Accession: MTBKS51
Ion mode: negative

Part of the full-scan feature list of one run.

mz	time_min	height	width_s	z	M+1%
112.982	8.23	6.1e0	12	-	-
177.843	8.23	6.1e0	5	-	-
183.017	8.24	1.5e1	6	-	-
199.848	8.24	6.1e0	3	-	-
262.866	8.24	6.1e0	4	-	-
170.835	8.24	3.2e1	6	-	-
145.931	8.24	1.0e1	3	-	-
173.874	8.24	9.3e0	6	-	-
137.010	8.25	3.3e1	6	-	-
164.840	8.25	1.3e1	7	-	-
118.917	8.25	5.0e0	4	-	-
183.012	8.26	1.7e1	4	-	-
161.863	8.28	1.7e1	8	-	-
134.982	8.28	6.6e0	5	-	-
102.949	8.30	2.0e1	7	-	-
168.836	8.30	2.5e1	8	-	-
103.918	8.33	1.2e1	9	-	-
206.972	8.33	9.9e0	6	-	-
210.953	8.33	5.1e0	5	-	-
195.809	8.34	2.2e1	15	-	-
159.872	8.34	1.0e1	4	-	-
100.930	8.35	1.7e1	6	-	-
123.901	8.35	9.1e0	2	-	-
145.928	8.36	1.3e1	4	-	-
122.891	8.36	8.1e0	6	-	-
125.930	8.36	4.1e0	4	-	-
160.838	8.37	3.3e1	6	-	-
117.930	8.37	1.9e1	6	-	-
134.987	8.37	7.1e0	6	-	-
162.838	8.38	2.8e1	18	-	-
165.860	8.38	7.1e0	5	-	-
102.947	8.39	2.9e1	32	-	-
127.868	8.39	2.7e1	24	-	-
136.893	8.39	8.9e0	3	-	-
138.869	8.41	7.6e0	4	-	-
373.970	8.41	5.1e0	5	-	-
176.830	8.41	6.1e0	4	-	-
123.900	8.42	8.7e0	6	-	-
127.872	8.43	2.0e1	4	-	-
101.937	8.43	1.3e1	3	-	-
103.917	8.44	1.4e1	5	-	-
157.866	8.46	7.1e0	6	-	-
195.809	8.46	2.6e1	3	-	-
172.832	8.46	2.6e1	7	-	-
164.837	8.46	1.4e1	3	-	-
100.932	8.46	1.3e1	3	-	-
511.252	8.46	7.1e0	7	-	-
178.972	8.46	5.1e0	4	-	-
115.919	8.47	3.3e1	33	-	-
136.866	8.47	6.1e0	5	-	-
162.836	8.49	2.9e1	9	-	-
174.828	8.49	1.8e1	5	-	-
199.852	8.49	6.1e0	5	-	-
132.874	8.50	4.1e0	5	-	-
134.982	8.51	1.5e1	3	-	-
113.935	8.51	4.1e0	5	-	-
146.939	8.52	1.2e1	4	-	-
168.837	8.52	2.5e1	23	-	-
249.152	8.52	5.1e0	5	-	-
134.891	8.53	1.3e1	8	-	-
223.027	8.53	6.1e0	3	-	-
146.935	8.54	1.6e1	9	-	-
100.931	8.54	1.6e1	12	-	-
145.930	8.54	1.3e1	6	-	-
123.905	8.54	7.1e0	3	-	-
101.938	8.54	7.1e0	8	-	-
125.872	8.55	4.3e1	28	-	-
160.841	8.55	3.4e1	8	-	-
197.804	8.55	3.3e1	7	-	-
103.917	8.55	1.3e1	3	-	-
135.900	8.55	8.1e0	3	-	-
147.892	8.57	5.6e0	2	-	-
118.930	8.57	5.1e0	3	-	-
179.835	8.59	1.2e1	3	-	-
183.010	8.60	1.8e1	4	-	-
164.837	8.60	1.3e1	10	-	-
141.867	8.60	1.0e1	6	-	-
174.870	8.60	6.5e0	3	-	-
249.146	8.60	5.1e0	4	-	-
103.920	8.62	1.3e1	6	-	-
178.981	8.62	8.1e0	7	-	-
157.863	8.63	8.8e0	5	-	-
199.805	8.63	2.0e1	24	-	-
117.925	8.63	1.8e1	13	-	-
126.880	8.63	5.1e0	5	-	-
144.915	8.63	4.5e0	4	-	-
180.866	8.64	1.1e1	4	-	-
174.832	8.65	1.8e1	4	-	-
205.836	8.65	1.2e1	7	-	-
127.872	8.66	2.7e1	11	-	-
161.854	8.66	1.5e1	6	-	-
118.989	8.66	7.1e0	9	-	-
223.031	8.67	5.1e0	3	-	-
122.899	8.68	9.1e0	4	-	-
125.925	8.68	5.1e0	5	-	-
183.009	8.68	1.1e1	4	-	-
163.869	8.69	1.2e1	4	-	-
161.868	8.69	1.2e1	5	-	-
153.872	8.69	7.1e0	3	-	-
229.016	8.69	5.1e0	3	-	-
195.809	8.71	2.1e1	5	-	-
112.983	8.71	6.1e0	5	-	-
125.875	8.72	3.4e1	12	-	-
405.265	8.72	7.8e0	5	-	-
117.929	8.73	2.3e1	9	-	-
164.841	8.73	1.2e1	3	-	-
123.900	8.73	5.1e0	7	-	-
178.972	8.74	5.1e0	5	-	-
190.912	8.74	5.1e0	5	-	-
143.863	8.75	9.1e0	4	-	-
100.928	8.76	1.9e1	2	-	-
114.936	8.77	1.2e1	3	-	-
178.863	8.77	9.2e0	6	-	-
160.843	8.78	3.5e1	13	-	-
162.841	8.79	3.3e1	4	-	-
103.916	8.79	1.4e1	2	-	-
134.987	8.79	9.1e0	4	-	-
124.889	8.79	4.1e0	4	-	-
141.865	8.79	1.3e1	5	-	-
172.831	8.80	3.3e1	16	-	-
187.977	8.81	5.1e0	5	-	-
152.903	8.81	4.2e0	5	-	-
174.828	8.82	1.2e1	3	-	-
127.871	8.83	2.4e1	14	-	-
145.929	8.83	1.3e1	8	-	-
447.136	8.83	1.2e1	5	-	-
164.840	8.83	1.0e1	5	-	-
101.942	8.83	5.1e0	4	-	-
102.944	8.84	2.2e1	4	-	-
103.921	8.84	9.2e0	5	-	-
180.873	8.84	6.1e0	5	-	-
172.826	8.85	2.4e1	4	-	-
316.720	8.85	7.1e0	3	-	-
177.839	8.85	5.1e0	4	-	-
125.872	8.86	4.3e1	9	-	-
197.805	8.86	3.6e1	12	-	-
146.941	8.86	1.1e1	2	-	-
143.863	8.86	4.3e0	3	-	-
157.865	8.87	5.1e0	4	-	-
162.837	8.88	3.5e1	9	-	-
101.932	8.88	9.1e0	5	-	-
100.933	8.90	1.6e1	7	-	-
178.976	8.90	9.8e0	3	-	-
170.835	8.91	4.5e1	13	-	-
168.836	8.91	2.5e1	7	-	-
162.987	8.91	1.0e1	12	-	-
114.935	8.91	7.1e0	4	-	-
184.867	8.91	6.4e0	4	-	-
528.078	8.92	1.3e1	4	-	-
206.972	8.93	1.2e1	5	-	-
134.992	8.93	9.1e0	3	-	-
146.933	8.93	9.1e0	6	-	-
174.880	8.93	5.1e0	5	-	-
126.883	8.93	4.1e0	6	-	-
647.015	8.94	1.7e1	4	-	-
145.933	8.94	9.3e0	5	-	-
138.872	8.94	6.6e0	4	-	-
197.806	8.95	2.6e1	5	-	-
680.021	8.95	6.1e0	4	-	-
510.022	8.96	3.0e1	11	-	-
556.014	8.96	1.3e1	3	-	-
169.898	8.96	7.1e0	4	-	-
137.006	8.96	4.2e1	65	-	-
532.084	8.96	2.0e1	5	-	-
159.874	8.96	1.2e1	4	-	-
134.986	8.96	8.1e0	9	-	-
513.032	8.97	7.1e0	6	-	-
134.890	8.98	1.8e1	4	-	-
118.991	8.98	6.9e0	9	-	-
101.940	8.99	1.1e1	5	-	-
126.933	8.99	4.1e0	5	-	-
168.836	9.00	3.8e1	4	-	-
501.131	9.00	1.1e1	4	-	-
824.231	9.00	5.1e0	5	-	-
100.933	9.01	1.6e1	8	-	-
164.838	9.01	1.5e1	4	-	-
521.048	9.01	7.3e0	4	-	-
114.933	9.02	8.1e0	6	-	-
180.865	9.03	1.4e1	4	-	-
173.875	9.04	1.2e1	9	-	-
122.892	9.04	8.1e0	3	-	-
168.833	9.05	2.4e1	5	-	-
153.873	9.05	5.1e0	4	-	-
172.830	9.06	3.6e1	14	-	-
137.010	9.06	3.4e1	9	-	-
556.003	9.06	1.0e1	3	-	-
172.826	9.07	3.8e1	4	-	-
168.836	9.07	3.0e1	3	-	-
141.863	9.07	7.9e0	4	-	-
162.979	9.07	6.9e0	5	-	-
123.908	9.07	4.1e0	5	-	-
236.101	9.08	5.0e1	7	-	-
293.171	9.08	2.6e1	5	-	-
438.090	9.08	1.0e1	4	-	-
502.100	9.08	8.1e0	5	-	-
115.919	9.11	3.7e1	27	-	-
511.103	9.11	1.3e1	5	-	-
122.888	9.11	4.3e0	4	-	-
520.052	9.12	2.7e1	14	-	-
136.878	9.12	1.7e1	5	-	-
187.842	9.12	5.1e0	5	-	-
146.934	9.13	1.3e1	3	-	-
178.983	9.13	5.1e0	4	-	-
168.833	9.14	3.7e1	4	-	-
187.850	9.15	9.1e0	4	-	-
160.843	9.16	3.2e1	4	-	-
293.177	9.16	2.2e1	8	-	-
114.932	9.16	1.2e1	5	-	-
134.985	9.16	1.1e1	4	-	-
314.728	9.16	7.2e0	5	-	-
512.014	9.17	1.3e1	6	-	-
195.809	9.18	3.0e1	8	-	-
188.847	9.18	5.1e0	6	-	-
447.129	9.19	1.0e1	5	-	-
174.829	9.20	2.0e1	6	-	-
236.105	9.21	5.2e1	14	-	-
172.830	9.21	4.4e1	6	-	-
125.874	9.21	3.5e1	12	-	-
162.834	9.21	3.0e1	3	-	-
222.152	9.21	1.0e1	5	-	-
112.986	9.21	7.1e0	5	-	-
197.808	9.22	4.1e1	13	-	-
117.928	9.22	1.6e1	5	-	-
511.089	9.22	1.6e1	4	-	-
173.866	9.22	8.7e0	5	-	-
135.893	9.22	6.3e0	4	-	-
164.838	9.23	1.5e1	4	-	-
520.065	9.24	1.3e1	4	-	-
138.868	9.24	5.1e0	7	-	-
102.949	9.25	2.2e1	13	-	-
199.804	9.25	2.0e1	7	-	-
163.870	9.25	1.2e1	5	-	-
145.927	9.25	9.1e0	7	-	-
160.840	9.26	3.6e1	6	-	-
647.007	9.26	1.1e1	3	-	-
146.936	9.26	1.1e1	9	-	-
179.845	9.26	5.1e0	4	-	-
162.842	9.27	2.9e1	4	-	-
134.892	9.27	2.4e1	5	-	-
161.862	9.27	1.8e1	10	-	-
118.988	9.27	8.9e0	8	-	-
178.861	9.27	8.6e0	7	-	-
676.010	9.27	7.1e0	5	-	-
153.873	9.27	6.1e0	4	-	-
115.919	9.29	3.6e1	18	-	-
103.918	9.29	1.4e1	16	-	-
164.836	9.29	1.4e1	3	-	-
339.195	9.29	7.1e0	6	-	-
123.902	9.29	5.6e0	3	-	-
101.939	9.30	9.2e0	6	-	-
512.027	9.31	1.1e1	4	-	-
528.078	9.31	1.1e1	5	1	55
170.832	9.32	5.4e1	26	-	-
221.150	9.32	2.7e1	7	-	-
124.891	9.32	4.1e0	6	-	-
199.800	9.33	2.0e1	4	-	-
293.176	9.33	1.8e1	5	-	-
178.979	9.33	8.8e0	5	-	-
510.017	9.34	1.6e1	5	-	-
199.856	9.34	7.2e0	4	-	-
117.926	9.35	2.2e1	4	-	-
123.896	9.35	4.1e0	3	-	-
168.836	9.37	3.6e1	20	-	-
112.985	9.37	7.1e0	6	-	-
117.929	9.38	1.9e1	4	-	-
206.973	9.38	8.1e0	5	-	-
178.867	9.38	7.1e0	4	-	-
207.832	9.39	1.1e1	4	-	-
127.869	9.39	2.8e1	9	-	-
174.880	9.39	6.8e0	4	-	-
236.104	9.40	3.1e1	6	-	-
201.799	9.40	5.1e0	7	-	-
137.007	9.42	4.3e1	50	-	-
160.843	9.42	3.9e1	7	-	-
114.937	9.42	9.1e0	3	-	-
155.866	9.42	7.6e0	5	-	-
195.810	9.43	4.1e1	10	-	-
162.983	9.43	1.1e1	4	-	-
135.903	9.43	6.1e0	5	-	-
199.808	9.44	2.7e1	5	-	-
103.915	9.44	1.5e1	6	-	-
134.983	9.44	6.1e0	6	-	-
162.838	9.45	4.3e1	9	-	-
141.869	9.45	1.5e1	3	-	-
170.834	9.46	4.6e1	4	-	-
129.870	9.46	9.3e0	10	-	-
125.874	9.47	3.7e1	12	-	-
102.946	9.47	2.5e1	7	-	-
221.152	9.48	2.2e1	4	-	-
150.903	9.48	6.1e0	2	-	-
197.809	9.50	5.7e1	5	-	-
293.179	9.50	2.1e1	5	-	-
145.926	9.50	1.1e1	5	-	-
188.844	9.50	8.1e0	4	-	-
134.990	9.50	7.3e0	4	-	-
438.104	9.50	6.4e0	6	-	-
114.937	9.50	9.1e0	3	-	-
178.974	9.51	8.1e0	6	-	-
100.932	9.54	1.7e1	10	-	-
152.901	9.54	9.0e0	3	-	-
183.014	9.55	1.3e1	7	-	-
157.863	9.55	9.1e0	3	-	-
104.927	9.55	4.1e0	10	-	-
168.985	9.56	1.2e1	5	-	-
162.837	9.56	4.1e1	5	-	-
146.936	9.56	1.4e1	8	-	-
206.831	9.56	9.1e0	5	-	-
101.937	9.56	8.1e0	5	-	-
113.923	9.57	4.1e0	6	-	-
172.830	9.58	3.9e1	5	-	-
174.826	9.59	2.6e1	6	-	-
143.873	9.59	7.1e0	6	-	-
320.738	9.59	5.1e0	4	-	-
177.844	9.60	9.1e0	8	-	-
176.837	9.60	9.1e0	6	-	-
125.932	9.61	5.1e0	5	-	-
183.011	9.61	1.3e1	4	-	-
190.835	9.62	5.1e0	4	-	-
368.979	9.63	2.7e1	8	-	-
162.982	9.64	1.2e1	6	-	-
127.870	9.65	3.4e1	21	-	-
151.871	9.65	9.1e0	4	-	-
125.926	9.66	4.1e0	9	-	-
176.831	9.67	1.1e1	4	-	-
178.981	9.67	9.1e0	8	-	-
135.905	9.67	8.9e0	3	-	-
134.986	9.68	1.1e1	10	-	-
195.811	9.69	5.6e1	15	-	-
199.806	9.69	3.6e1	17	-	-
103.921	9.69	1.1e1	5	-	-
395.247	9.69	7.1e0	5	-	-
368.972	9.70	2.0e1	4	-	-
206.967	9.70	1.0e1	6	-	-
123.874	9.70	5.1e0	4	-	-
183.007	9.71	1.1e1	5	-	-
163.859	9.72	1.2e1	5	-	-
136.871	9.72	1.1e1	10	-	-
405.255	9.72	6.1e0	3	-	-
174.832	9.72	2.7e1	16	-	-
143.864	9.72	9.1e0	5	-	-
112.978	9.72	6.5e0	4	-	-
101.939	9.73	6.1e0	4	-	-
183.013	9.74	1.4e1	4	-	-
314.726	9.74	1.0e1	3	-	-
123.895	9.74	8.1e0	4	-	-
172.834	9.77	4.0e1	5	-	-
159.866	9.77	1.4e1	9	-	-
168.836	9.78	3.1e1	17	-	-
160.841	9.78	5.8e1	42	-	-
164.839	9.78	1.9e1	4	-	-
153.870	9.78	8.1e0	3	-	-
126.874	9.79	7.1e0	4	-	-
189.864	9.79	6.1e0	4	-	-
135.896	9.80	7.3e0	9	-	-
137.900	9.80	5.1e0	4	-	-
103.916	9.82	8.1e0	8	-	-
205.828	9.82	4.4e0	5	-	-
197.805	9.83	5.8e1	4	-	-
207.829	9.83	9.1e0	6	-	-
125.930	9.83	6.1e0	5	-	-
193.820	9.83	4.6e0	5	-	-
170.833	9.84	5.6e1	11	-	-
127.872	9.84	2.5e1	4	-	-
161.856	9.85	1.7e1	4	-	-
134.898	9.85	1.2e1	5	-	-
145.931	9.85	9.1e0	5	-	-
115.920	9.86	3.5e1	23	-	-
134.872	9.86	1.1e1	3	-	-
147.888	9.87	5.1e0	4	-	-
118.991	9.88	8.5e0	5	-	-
217.861	9.88	5.1e0	5	-	-
159.866	9.89	2.2e1	4	-	-
117.928	9.91	1.9e1	11	-	-
127.869	9.92	2.8e1	15	-	-
162.983	9.92	8.8e0	11	-	-
162.838	9.94	5.5e1	40	-	-
178.972	9.94	7.9e0	6	-	-
368.986	9.94	5.3e0	3	-	-
195.809	9.95	5.6e1	13	-	-
100.927	9.95	1.2e1	4	-	-
206.823	9.95	7.8e0	3	-	-
178.980	9.95	7.1e0	4	-	-
123.900	9.95	7.1e0	4	-	-
125.875	9.97	4.5e1	18	-	-
135.897	9.97	9.2e0	4	-	-
182.857	9.98	7.1e0	4	-	-
114.936	9.99	1.5e1	5	-	-
193.806	10.00	7.1e0	5	-	-
206.819	10.00	5.1e0	2	-	-
103.917	10.01	9.1e0	6	-	-
201.806	10.01	9.1e0	5	-	-
102.945	10.02	1.6e1	3	-	-
129.864	10.02	6.9e0	3	-	-
418.965	10.03	5.1e0	5	-	-
265.145	10.05	5.1e0	5	-	-
125.871	10.05	3.8e1	12	-	-
151.876	10.05	7.1e0	6	-	-
136.875	10.08	1.4e1	9	-	-
162.977	10.08	1.2e1	4	-	-
178.870	10.09	8.4e0	3	-	-
